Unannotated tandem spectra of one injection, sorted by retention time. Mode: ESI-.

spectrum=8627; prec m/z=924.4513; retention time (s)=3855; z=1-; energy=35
peak	m/z (Th)	norm. int. %
1	837.3633	100
2	906.3339	95
3	819.3348	76
4	325.2278	52
5	880.3561	28
6	543.3090	21
7	793.4479	12
8	561.2920	12
9	863.4350	11
10	308.3115	11
11	587.3350	9
12	692.2606	8
13	674.3345	7
14	307.1941	7
15	776.4915	5
16	290.2268	4
17	710.1769	4
18	805.4730	4
$$$$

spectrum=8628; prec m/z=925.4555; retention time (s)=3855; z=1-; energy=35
peak	m/z (Th)	norm. int. %
1	837.3916	100
2	907.3958	96
3	838.4545	95
4	906.3737	94
5	819.5100	67
6	325.2342	65
7	820.5159	55
8	880.4683	28
9	543.2879	25
10	326.1287	24
11	881.4817	19
12	544.3258	17
13	794.4950	15
14	308.2768	13
15	561.2595	11
16	864.5067	11
17	793.3531	11
18	587.2928	10
$$$$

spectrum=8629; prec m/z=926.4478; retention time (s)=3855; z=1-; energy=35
peak	m/z (Th)	norm. int. %
1	841.3826	100
2	910.3509	87
3	823.4218	53
4	840.5939	29
5	327.2146	28
6	884.5187	22
7	328.1884	20
8	822.6708	18
9	909.5359	14
10	546.4350	13
11	867.4623	12
12	797.4297	9
13	839.5608	9
14	547.3170	8
15	545.4795	8
16	329.2372	7
17	310.2143	6
18	883.5572	6
$$$$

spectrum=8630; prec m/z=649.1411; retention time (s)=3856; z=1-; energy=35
peak	m/z (Th)	norm. int. %
1	605.2159	100
2	630.0755	7
3	588.3480	3
4	631.3043	2
5	595.4487	1
6	602.9520	1
$$$$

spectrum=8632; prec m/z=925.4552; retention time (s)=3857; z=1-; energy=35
peak	m/z (Th)	norm. int. %
1	838.4257	100
2	907.3725	83
3	837.3736	76
4	820.4002	60
5	906.3239	46
6	325.2658	39
7	819.3804	37
8	880.6193	23
9	326.2505	20
10	881.5455	19
11	543.2668	15
12	544.3728	13
13	308.2823	12
14	794.4241	9
15	561.2025	9
16	307.2536	8
17	587.2902	7
18	674.2130	7
$$$$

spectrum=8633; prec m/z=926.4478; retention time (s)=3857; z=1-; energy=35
peak	m/z (Th)	norm. int. %
1	841.4998	100
2	910.3705	89
3	823.4025	57
4	840.5563	22
5	884.4959	21
6	328.2391	19
7	327.2523	19
8	547.3207	13
9	797.4829	11
10	546.3238	11
11	822.5862	10
12	867.4218	9
13	329.2182	7
14	545.3560	7
15	564.4237	6
16	310.1668	6
17	677.4061	5
18	883.5530	5
$$$$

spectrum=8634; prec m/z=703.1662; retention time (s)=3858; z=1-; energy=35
peak	m/z (Th)	norm. int. %
1	660.1408	100
2	659.0732	46
3	618.0858	5
4	658.2814	5
5	452.2208	4
6	451.1696	3
7	617.0291	2
8	607.3125	1
$$$$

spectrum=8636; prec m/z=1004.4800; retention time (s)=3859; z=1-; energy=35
peak	m/z (Th)	norm. int. %
1	308.0028	100
2	309.1685	53
3	988.4429	24
4	860.4519	16
5	985.8650	11
6	962.2610	10
7	944.7268	8
8	970.5596	6
9	291.1443	6
10	905.4940	4
11	876.1703	3
12	310.1218	2
$$$$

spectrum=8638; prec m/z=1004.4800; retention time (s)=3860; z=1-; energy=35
peak	m/z (Th)	norm. int. %
1	308.1869	100
2	306.1422	20
3	986.3844	13
4	942.4652	8
5	290.0783	5
6	307.1616	4
7	985.2937	3
8	941.4221	3
9	780.8077	1
10	771.2234	1
$$$$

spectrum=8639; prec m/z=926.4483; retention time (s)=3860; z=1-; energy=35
peak	m/z (Th)	norm. int. %
1	910.4264	100
2	841.4191	86
3	823.4775	84
4	840.7247	38
5	884.4902	34
6	327.0880	24
7	328.2204	23
8	547.3230	12
9	867.4247	10
10	797.5926	8
11	329.2695	8
12	822.2631	8
13	310.1595	8
14	546.2277	8
15	695.3369	7
16	311.2663	7
17	564.2728	7
18	678.3950	7
$$$$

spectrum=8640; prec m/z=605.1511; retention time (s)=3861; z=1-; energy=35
peak	m/z (Th)	norm. int. %
1	269.0843	100
2	563.2597	64
3	545.1708	34
4	473.2185	29
5	311.1642	6
6	443.1760	5
7	455.2022	3
8	413.1271	1
$$$$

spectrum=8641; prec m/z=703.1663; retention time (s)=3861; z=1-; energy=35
peak	m/z (Th)	norm. int. %
1	660.1176	100
2	659.0745	49
3	452.2149	7
4	451.2346	6
5	618.2343	6
6	658.4616	4
7	616.2276	4
8	617.1619	3
9	588.1636	1
10	657.6310	1
$$$$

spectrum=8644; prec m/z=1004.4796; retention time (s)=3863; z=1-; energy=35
peak	m/z (Th)	norm. int. %
1	308.0871	100
2	306.1202	17
3	986.2072	16
4	942.2985	6
5	307.0326	6
6	985.4178	5
7	290.0748	2
8	986.8760	1
$$$$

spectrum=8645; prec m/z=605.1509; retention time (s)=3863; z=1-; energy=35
peak	m/z (Th)	norm. int. %
1	269.0502	100
2	563.1566	76
3	545.1856	36
4	473.1586	34
5	311.1446	7
6	443.2081	3
7	455.2623	2
8	413.2926	1
$$$$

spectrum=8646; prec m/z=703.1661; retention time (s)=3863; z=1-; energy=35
peak	m/z (Th)	norm. int. %
1	660.1105	100
2	659.0720	52
3	616.9803	6
4	618.2520	5
5	452.2300	5
6	451.1517	5
7	616.1628	2
8	615.4286	2
9	686.1828	1
10	449.5157	1
11	643.3123	1
12	685.3178	1
$$$$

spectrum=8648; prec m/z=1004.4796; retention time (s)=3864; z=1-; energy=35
peak	m/z (Th)	norm. int. %
1	308.1259	100
2	988.3074	65
3	309.0520	52
4	888.2026	16
5	664.1741	15
6	852.9834	14
7	919.5734	12
8	947.1688	12
9	309.9253	11
10	697.5272	9
11	606.2120	9
12	987.0981	9
13	906.7837	8
14	842.5387	7
15	307.1443	7
16	812.6550	6
17	944.0475	6
18	875.6777	4
$$$$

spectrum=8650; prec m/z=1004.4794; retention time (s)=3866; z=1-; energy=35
peak	m/z (Th)	norm. int. %
1	308.1067	100
2	986.1959	20
3	306.0864	14
4	942.3621	10
5	289.9645	5
6	960.5979	2
7	903.5974	2
8	695.3904	2
9	957.7385	2
10	828.7567	1
11	987.8990	1
$$$$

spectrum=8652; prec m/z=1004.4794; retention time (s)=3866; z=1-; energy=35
peak	m/z (Th)	norm. int. %
1	308.1427	100
2	309.1449	29
3	943.3036	19
4	986.7322	8
5	707.0660	7
6	987.4189	7
7	985.7914	7
8	674.3368	5
9	973.6637	5
10	290.1182	5
11	829.6630	4
12	958.7987	4
13	968.7844	3
14	917.3904	3
15	288.0285	2
16	296.3705	2
17	587.3383	2
18	547.5156	2
$$$$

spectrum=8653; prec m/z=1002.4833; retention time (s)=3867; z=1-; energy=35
peak	m/z (Th)	norm. int. %
1	306.0609	100
2	984.1981	17
3	940.4115	11
4	699.7334	6
5	826.1168	3
6	723.4708	3
7	712.3912	2
8	873.4203	1
9	570.9435	1
10	972.1007	1
11	970.7874	1
12	660.4568	1
13	957.9193	1
14	955.7053	1
$$$$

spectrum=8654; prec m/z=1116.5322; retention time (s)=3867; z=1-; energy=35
peak	m/z (Th)	norm. int. %
1	1029.5100	100
2	1098.3938	80
3	1011.4633	70
4	1072.4900	28
5	1097.4832	25
6	1028.2843	24
7	985.5060	16
8	327.2914	14
9	1010.3944	12
10	707.3440	10
11	1055.4346	8
12	1071.5803	7
13	954.4048	6
14	751.3587	5
15	856.4172	5
16	995.5513	5
17	708.3201	5
18	838.3558	4
$$$$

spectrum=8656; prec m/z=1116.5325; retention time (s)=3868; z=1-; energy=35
peak	m/z (Th)	norm. int. %
1	1029.4580	100
2	1098.4565	90
3	1011.4945	61
4	1072.4222	26
5	1097.3411	20
6	1028.3235	20
7	1010.6503	19
8	327.3256	11
9	985.2870	10
10	707.2827	10
11	1055.5574	9
12	751.3729	9
13	725.1705	7
14	856.4054	6
15	1071.2500	5
16	838.2812	4
17	902.3694	4
18	1037.3969	4
$$$$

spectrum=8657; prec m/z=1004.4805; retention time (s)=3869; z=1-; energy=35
peak	m/z (Th)	norm. int. %
1	308.1319	100
2	309.1482	41
3	917.3845	26
4	987.2629	15
5	961.4939	15
6	306.1232	13
7	307.1628	12
8	696.2728	11
9	931.4032	10
10	831.4581	9
11	665.4062	8
12	545.1282	8
13	291.0724	7
14	871.2479	6
15	836.7717	6
16	875.6001	4
17	929.7369	4
18	985.6233	4
$$$$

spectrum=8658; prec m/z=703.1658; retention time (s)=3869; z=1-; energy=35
peak	m/z (Th)	norm. int. %
1	661.0912	100
2	619.3434	3
3	686.9864	2
4	658.8416	2
$$$$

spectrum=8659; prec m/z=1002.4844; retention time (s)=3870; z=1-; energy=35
peak	m/z (Th)	norm. int. %
1	306.0198	100
2	984.2241	11
3	883.9280	6
4	957.8245	6
5	838.6127	5
6	946.3933	4
7	601.3127	4
8	940.8903	3
9	972.7059	3
10	455.3023	3
11	862.9203	3
12	882.6708	3
13	288.3109	2
14	474.9128	2
15	940.2375	2
16	824.1385	1
17	881.3113	1
$$$$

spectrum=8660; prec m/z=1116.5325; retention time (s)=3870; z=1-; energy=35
peak	m/z (Th)	norm. int. %
1	1030.5042	100
2	1099.4282	80
3	1012.4065	79
4	1029.3625	34
5	1098.3293	34
6	1073.4827	25
7	1011.4153	25
8	1072.6401	16
9	1056.5065	14
10	986.5436	14
11	707.2906	12
12	327.2487	12
13	708.4314	8
14	725.3415	7
15	328.1671	6
16	955.4523	5
17	838.4167	5
18	310.2451	5
$$$$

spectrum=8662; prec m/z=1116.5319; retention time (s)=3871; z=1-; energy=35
peak	m/z (Th)	norm. int. %
1	1098.3726	100
2	1029.4297	95
3	1011.5127	61
4	1072.5072	32
5	1010.8770	25
6	1028.7512	23
7	707.3272	18
8	1097.6819	16
9	985.3040	14
10	327.2060	12
11	1055.2964	9
12	751.2997	8
13	856.3113	6
14	968.5464	5
15	724.9148	5
16	415.2295	5
17	995.4556	4
18	954.2012	3
$$$$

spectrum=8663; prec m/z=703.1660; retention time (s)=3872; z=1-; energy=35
peak	m/z (Th)	norm. int. %
1	661.1838	100
2	659.7268	5
3	619.0959	3
$$$$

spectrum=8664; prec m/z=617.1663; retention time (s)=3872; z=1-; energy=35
peak	m/z (Th)	norm. int. %
1	409.1885	100
2	573.1764	54
3	453.1971	16
4	471.0786	8
5	289.0899	3
6	599.2891	3
7	423.3562	2
8	211.2260	2
9	427.4442	2
10	585.1776	1
11	473.1598	1
12	217.1776	1
13	215.0704	1
$$$$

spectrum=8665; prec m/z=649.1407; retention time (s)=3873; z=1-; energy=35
peak	m/z (Th)	norm. int. %
1	606.2449	100
2	604.9460	11
3	604.2493	8
4	546.3801	7
5	632.4601	6
6	623.0140	5
7	595.1502	5
8	272.2719	4
9	586.9411	3
10	574.7354	3
11	508.4514	3
12	583.8974	2
13	435.9623	2
14	375.7098	2
15	493.3089	2
16	580.8298	2
17	600.0250	2
18	573.0901	2
$$$$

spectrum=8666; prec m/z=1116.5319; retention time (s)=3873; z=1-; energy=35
peak	m/z (Th)	norm. int. %
1	1099.5508	100
2	1030.5707	93
3	1012.5427	75
4	1073.2881	39
5	1029.7161	35
6	1098.8384	30
7	1011.4395	22
8	327.1831	14
9	1056.7095	14
10	1028.8557	13
11	707.4136	11
12	986.5990	9
13	725.9144	8
14	903.5967	8
15	415.0522	8
16	708.1501	7
17	709.3597	7
18	839.2064	6
$$$$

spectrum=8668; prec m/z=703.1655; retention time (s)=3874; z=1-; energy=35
peak	m/z (Th)	norm. int. %
1	659.1359	100
2	451.2186	10
3	617.1288	4
4	615.2557	2
5	684.9856	1
$$$$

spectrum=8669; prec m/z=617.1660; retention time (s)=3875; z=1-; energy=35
peak	m/z (Th)	norm. int. %
1	409.1475	100
2	573.3071	57
3	453.1794	14
4	289.1334	4
5	211.1059	3
6	470.7348	3
7	228.9926	2
8	405.4055	2
9	471.6547	1
10	217.0739	1
11	427.0862	1
$$$$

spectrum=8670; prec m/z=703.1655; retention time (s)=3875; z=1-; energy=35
peak	m/z (Th)	norm. int. %
1	661.1414	100
2	660.4760	17
3	619.2254	3
4	659.0156	2
5	515.1962	2
$$$$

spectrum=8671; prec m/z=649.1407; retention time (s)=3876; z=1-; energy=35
peak	m/z (Th)	norm. int. %
1	606.1927	100
2	578.1981	6
3	605.1032	5
4	604.4058	3
5	310.9586	3
6	393.3314	3
7	632.3904	3
8	554.4271	3
9	547.2430	3
10	603.3659	2
11	546.1116	2
12	460.2405	2
13	631.7289	2
14	607.3298	2
15	310.0887	2
16	324.3153	2
17	414.8149	1
18	596.6511	1
$$$$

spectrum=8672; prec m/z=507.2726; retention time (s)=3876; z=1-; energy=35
peak	m/z (Th)	norm. int. %
1	279.2569	100
2	415.3431	4
3	153.0238	3
4	226.9836	2
5	261.3115	1
6	463.3000	1
$$$$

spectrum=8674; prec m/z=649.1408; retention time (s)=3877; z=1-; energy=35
peak	m/z (Th)	norm. int. %
1	605.2742	100
2	604.6049	13
3	588.1192	2
4	484.5267	1
5	589.2951	1
6	619.1064	1
7	602.6520	1
$$$$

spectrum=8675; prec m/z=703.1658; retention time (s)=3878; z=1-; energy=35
peak	m/z (Th)	norm. int. %
1	659.0982	100
2	451.2661	6
3	617.1314	3
4	615.3383	2
$$$$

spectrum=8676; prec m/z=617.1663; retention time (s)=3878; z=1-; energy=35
peak	m/z (Th)	norm. int. %
1	409.1652	100
2	573.2655	49
3	453.2585	14
4	211.2619	5
5	471.1174	5
6	289.1642	4
7	599.0135	1
8	217.1193	1
9	423.3200	1
$$$$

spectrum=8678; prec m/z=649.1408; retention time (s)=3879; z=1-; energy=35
peak	m/z (Th)	norm. int. %
1	606.3081	100
2	604.0979	6
3	613.6937	6
4	605.1190	6
5	478.0764	6
6	544.5139	5
7	595.2782	5
8	256.1562	4
9	399.1588	4
10	508.4431	3
11	607.2371	3
12	419.1725	3
13	608.2446	2
14	587.2009	2
15	254.0641	2
16	313.1281	2
17	588.5323	2
18	505.3055	2
$$$$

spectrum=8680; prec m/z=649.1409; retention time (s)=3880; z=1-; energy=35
peak	m/z (Th)	norm. int. %
1	605.2374	100
2	613.1185	2
3	595.4213	2
4	586.3549	2
5	631.1463	1
6	563.1365	1
7	617.5501	1
8	473.1077	1
9	606.3799	1
$$$$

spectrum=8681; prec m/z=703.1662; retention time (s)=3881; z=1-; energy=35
peak	m/z (Th)	norm. int. %
1	659.1464	100
2	451.2203	7
3	615.1873	4
4	616.9770	2
$$$$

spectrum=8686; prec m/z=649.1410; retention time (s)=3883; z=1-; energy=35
peak	m/z (Th)	norm. int. %
1	605.1434	100
2	630.4062	2
3	324.3280	1
4	521.2673	1
5	603.1339	1
6	525.1146	1
7	631.3770	1
8	588.3437	1
$$$$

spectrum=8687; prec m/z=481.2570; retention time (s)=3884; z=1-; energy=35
peak	m/z (Th)	norm. int. %
1	245.0826	100
2	253.2931	19
3	152.9994	14
4	226.9225	4
5	419.2531	1
$$$$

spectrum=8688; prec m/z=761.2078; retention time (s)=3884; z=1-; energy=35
peak	m/z (Th)	norm. int. %
1	615.2517	100
2	571.1223	72
3	617.2092	70
4	573.2606	62
5	427.3353	52
6	655.2288	28
7	473.3431	19
8	717.2028	18
9	621.4019	18
10	509.2774	17
11	743.3710	15
12	409.2682	15
13	469.1464	13
14	659.1137	9
15	451.2465	8
16	699.0971	8
17	453.1616	6
18	425.1417	5
$$$$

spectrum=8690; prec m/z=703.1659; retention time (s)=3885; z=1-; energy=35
peak	m/z (Th)	norm. int. %
1	660.1456	100
2	658.9761	17
3	452.2209	7
4	451.2686	3
5	618.0495	2
6	685.6606	2
7	616.2374	1
$$$$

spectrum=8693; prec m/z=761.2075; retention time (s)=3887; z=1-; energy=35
peak	m/z (Th)	norm. int. %
1	615.1115	100
2	573.2275	70
3	571.1120	67
4	427.2555	61
5	617.1177	52
6	655.1589	35
7	717.0779	25
8	509.1684	16
9	469.2538	13
10	621.4834	13
11	409.1396	12
12	659.1826	11
13	453.1403	10
14	451.1897	8
15	743.2983	7
16	699.2982	7
17	473.2620	7
18	425.3275	5
$$$$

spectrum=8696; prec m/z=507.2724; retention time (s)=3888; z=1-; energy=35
peak	m/z (Th)	norm. int. %
1	279.2722	100
2	152.9837	3
3	415.4056	2
4	461.2962	2
5	463.4726	2
6	226.8857	2
7	245.0852	1
$$$$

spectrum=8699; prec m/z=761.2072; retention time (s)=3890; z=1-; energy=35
peak	m/z (Th)	norm. int. %
1	615.1513	100
2	571.1132	81
3	573.1462	74
4	617.0628	61
5	427.2774	52
6	655.4346	22
7	409.2078	22
8	717.2054	16
9	453.1909	15
10	469.1904	12
11	658.9611	11
12	509.3097	9
13	699.0139	8
14	451.1875	6
15	743.3698	6
16	621.5499	6
17	491.2599	4
18	425.2603	4
$$$$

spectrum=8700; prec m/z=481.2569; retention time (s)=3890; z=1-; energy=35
peak	m/z (Th)	norm. int. %
1	245.0796	100
2	253.3120	19
3	153.0592	15
4	227.1067	4
5	331.0839	2
6	170.9752	2
7	463.2813	2
8	437.4411	1
9	435.2147	1
10	280.8593	1
$$$$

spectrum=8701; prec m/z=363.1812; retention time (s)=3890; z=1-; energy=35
peak	m/z (Th)	norm. int. %
1	301.1956	100
2	345.2165	59
3	319.2935	4
4	257.2338	1
$$$$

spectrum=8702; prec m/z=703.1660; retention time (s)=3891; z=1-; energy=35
peak	m/z (Th)	norm. int. %
1	660.1809	100
2	659.3458	16
3	452.2190	6
4	618.1461	5
5	671.4338	3
6	657.2777	2
7	684.9351	1
8	623.2960	1
9	545.1143	1
$$$$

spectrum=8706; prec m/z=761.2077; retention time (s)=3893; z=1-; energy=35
peak	m/z (Th)	norm. int. %
1	616.1804	100
2	574.2859	83
3	572.1886	51
4	618.0998	44
5	615.1259	40
6	428.2164	39
7	427.2783	33
8	571.2208	31
9	718.2563	20
10	656.3174	19
11	510.2750	12
12	573.2172	12
13	409.0963	11
14	617.1484	10
15	717.4471	9
16	472.2077	9
17	469.1887	8
18	743.3653	7
$$$$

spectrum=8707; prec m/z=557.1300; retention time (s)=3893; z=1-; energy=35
peak	m/z (Th)	norm. int. %
1	513.1817	100
2	349.1356	3
3	539.2147	2
4	471.3957	1
5	469.1673	1
6	163.1124	1
$$$$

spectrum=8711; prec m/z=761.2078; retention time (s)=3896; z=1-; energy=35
peak	m/z (Th)	norm. int. %
1	616.1937	100
2	574.3087	54
3	428.2186	44
4	572.2057	43
5	618.0668	40
6	427.0520	26
7	615.1100	24
8	573.3878	21
9	656.2462	21
10	571.1229	21
11	718.1505	15
12	510.3488	14
13	410.3594	10
14	660.2299	9
15	454.1342	9
16	470.3960	8
17	743.2694	7
18	700.2779	7
$$$$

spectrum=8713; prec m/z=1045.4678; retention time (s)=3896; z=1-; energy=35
peak	m/z (Th)	norm. int. %
1	1001.2314	100
2	522.2781	90
3	679.2925	80
4	929.4128	78
5	1027.1257	66
6	980.9890	46
7	948.6421	41
8	587.1500	37
$$$$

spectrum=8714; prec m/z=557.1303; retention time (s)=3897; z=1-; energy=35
peak	m/z (Th)	norm. int. %
1	513.2051	100
2	163.0738	3
3	349.1044	2
4	538.9755	2
5	388.4270	2
6	471.1486	2
7	359.2010	2
8	469.1755	1
9	399.2586	1
10	395.0410	1
11	415.0978	1
12	227.2189	1
$$$$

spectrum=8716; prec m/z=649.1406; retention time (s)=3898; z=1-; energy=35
peak	m/z (Th)	norm. int. %
1	606.2310	100
2	605.5250	16
3	430.1660	9
4	631.3977	9
5	604.3041	7
6	563.4425	7
7	632.7529	5
8	310.2219	4
9	630.1906	4
10	577.2987	4
11	566.2244	3
12	603.5582	3
13	532.4989	3
14	313.1856	3
15	283.1618	2
16	599.0765	2
17	378.0809	2
18	300.0876	2
$$$$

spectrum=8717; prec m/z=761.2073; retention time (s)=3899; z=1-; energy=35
peak	m/z (Th)	norm. int. %
1	616.2804	100
2	574.4200	48
3	572.1611	41
4	618.1553	32
5	573.7358	31
6	427.1799	26
7	615.2048	24
8	656.2148	21
9	428.2740	20
10	571.1262	16
11	617.2975	13
12	718.2125	11
13	510.2338	10
14	470.3481	10
15	409.4783	10
16	410.2479	10
17	452.2426	9
18	660.0866	8
$$$$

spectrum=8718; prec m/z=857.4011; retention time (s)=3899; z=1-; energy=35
peak	m/z (Th)	norm. int. %
1	813.2358	100
2	725.2105	78
3	772.5012	61
4	805.4409	42
5	681.3452	39
6	793.8212	31
7	771.3256	30
8	839.3884	30
9	811.2164	27
10	563.1491	27
11	677.4994	24
12	740.8695	22
13	429.3016	21
14	529.1066	21
15	767.7117	19
16	566.6412	15
17	587.2487	15
18	809.6445	13
$$$$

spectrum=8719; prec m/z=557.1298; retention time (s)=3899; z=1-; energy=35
peak	m/z (Th)	norm. int. %
1	513.2084	100
2	349.2872	4
3	471.2267	3
4	538.2718	2
5	539.3467	2
6	226.8512	1
7	285.2682	1
8	437.1697	1
$$$$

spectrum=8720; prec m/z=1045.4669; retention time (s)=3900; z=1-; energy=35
peak	m/z (Th)	norm. int. %
1	1001.2582	100
2	985.2911	29
3	759.1685	27
4	327.3849	27
5	996.5403	23
6	1009.9526	21
7	481.4326	18
8	1017.6871	15
9	999.7469	14
10	927.6263	12
11	1002.4653	11
12	587.3494	9
$$$$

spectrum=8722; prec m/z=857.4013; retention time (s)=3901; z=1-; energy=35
peak	m/z (Th)	norm. int. %
1	813.2765	100
2	839.5115	56
3	811.5558	20
4	605.1579	17
5	515.0616	15
6	558.6268	15
7	737.1291	13
8	725.2320	12
9	847.1259	10
10	807.3816	10
11	787.2632	10
12	795.0771	10
13	279.2941	9
14	468.4550	9
15	547.1318	9
16	782.9938	9
17	759.6882	9
18	728.3140	8
$$$$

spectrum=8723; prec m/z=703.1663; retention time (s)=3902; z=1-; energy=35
peak	m/z (Th)	norm. int. %
1	659.1194	100
2	451.1893	7
3	617.0523	3
4	615.2206	3
5	684.8411	1
6	584.7455	1
$$$$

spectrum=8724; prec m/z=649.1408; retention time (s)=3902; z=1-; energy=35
peak	m/z (Th)	norm. int. %
1	606.1014	100
2	631.5538	9
3	603.3151	6
4	604.2985	6
5	632.4294	4
6	627.8348	4
7	608.3952	2
8	562.3903	2
9	599.4534	2
10	626.2957	2
11	588.3113	2
12	606.7641	2
13	313.8814	2
14	618.4584	1
15	589.2850	1
16	617.0784	1
17	612.3043	1
18	578.4504	1
$$$$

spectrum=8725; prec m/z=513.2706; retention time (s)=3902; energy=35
peak	m/z (Th)	norm. int. %
1	349.1039	100
2	469.1712	72
3	163.0514	53
4	190.9615	19
5	149.0138	15
6	325.2697	15
7	293.0838	14
8	338.9487	10
9	495.4653	10
10	290.9887	10
11	480.7149	9
12	415.2951	7
13	367.2238	7
14	422.9480	6
15	466.9585	6
16	421.9125	5
17	409.1152	5
18	492.9695	5
$$$$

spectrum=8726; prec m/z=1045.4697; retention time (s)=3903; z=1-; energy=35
peak	m/z (Th)	norm. int. %
1	959.3400	100
2	804.8394	41
3	1001.1816	39
4	819.9159	37
5	291.0431	34
6	969.1711	32
7	960.0972	30
8	1003.2695	30
9	765.0988	28
10	327.2135	26
11	971.0096	16
$$$$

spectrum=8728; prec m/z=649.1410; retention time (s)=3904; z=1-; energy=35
peak	m/z (Th)	norm. int. %
1	605.1589	100
2	575.4660	2
3	630.2097	2
4	603.4315	2
5	313.2195	1
6	631.2343	1
$$$$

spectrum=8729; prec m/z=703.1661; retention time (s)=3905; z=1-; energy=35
peak	m/z (Th)	norm. int. %
1	659.1614	100
2	451.2475	4
3	617.1535	3
4	615.2458	3
$$$$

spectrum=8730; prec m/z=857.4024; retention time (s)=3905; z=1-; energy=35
peak	m/z (Th)	norm. int. %
1	725.3585	100
2	812.7081	90
3	813.3530	58
4	835.4688	44
5	770.6091	32
6	811.6607	30
7	663.3209	24
8	702.0791	23
9	587.4096	21
10	815.5194	15
11	840.0268	12
12	513.4809	12
13	705.3978	9
14	792.5392	9
15	566.4313	8
16	577.5353	8
17	723.5809	7
18	769.3348	7
$$$$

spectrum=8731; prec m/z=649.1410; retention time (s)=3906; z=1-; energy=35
peak	m/z (Th)	norm. int. %
1	606.2260	100
2	605.3036	13
3	604.1169	11
4	589.4381	7
5	631.1833	5
6	434.2692	4
7	614.0544	4
8	503.9796	3
9	566.1343	3
10	315.1494	3
11	608.2621	2
12	564.3471	2
13	481.1354	2
14	353.8973	2
15	613.3428	2
16	548.8979	2
17	400.0661	1
18	562.4614	1
$$$$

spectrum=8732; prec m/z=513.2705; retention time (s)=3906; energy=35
peak	m/z (Th)	norm. int. %
1	349.1331	100
2	163.0525	35
3	469.1860	29
4	466.7903	13
5	191.0475	9
6	293.1514	7
7	311.0366	7
8	417.2768	6
9	471.0003	6
10	428.3769	6
11	325.1157	5
12	495.2697	5
13	299.1484	5
14	453.4623	4
15	161.0188	4
16	431.9551	3
17	467.5133	3
18	148.9508	3
$$$$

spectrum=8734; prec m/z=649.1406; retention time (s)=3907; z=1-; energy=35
peak	m/z (Th)	norm. int. %
1	605.2750	100
2	604.6063	6
3	630.5079	3
4	588.2108	2
5	589.2381	2
6	602.3478	2
7	498.9155	1
8	503.9768	1
$$$$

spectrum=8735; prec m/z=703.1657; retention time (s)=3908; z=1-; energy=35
peak	m/z (Th)	norm. int. %
1	659.0606	100
2	451.2783	5
3	617.1673	4
4	615.3698	3
$$$$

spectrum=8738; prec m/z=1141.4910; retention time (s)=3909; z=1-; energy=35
peak	m/z (Th)	norm. int. %
1	868.4731	100
2	1123.3555	78
3	1012.5024	27
4	808.4662	16
5	1081.6274	15
6	867.3207	8
7	1063.4707	6
8	952.4202	6
9	1048.3773	5
10	1080.8478	5
11	1011.8086	4
12	1079.5796	3
13	1096.0491	3
14	1097.4113	3
15	955.4235	2
16	1124.4514	2
17	850.4465	2
18	835.8318	2
$$$$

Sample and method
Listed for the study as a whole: Petroselinum crispum, blank sample
Mass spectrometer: LTQ-FT (Thermo Fisher Scientific)
Sample: organism: Petroselinum crispum; cultivar: Paramount; treatment: greenhouse grown, 34S labeled
Data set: LC-MS analysis of parsley
Accession: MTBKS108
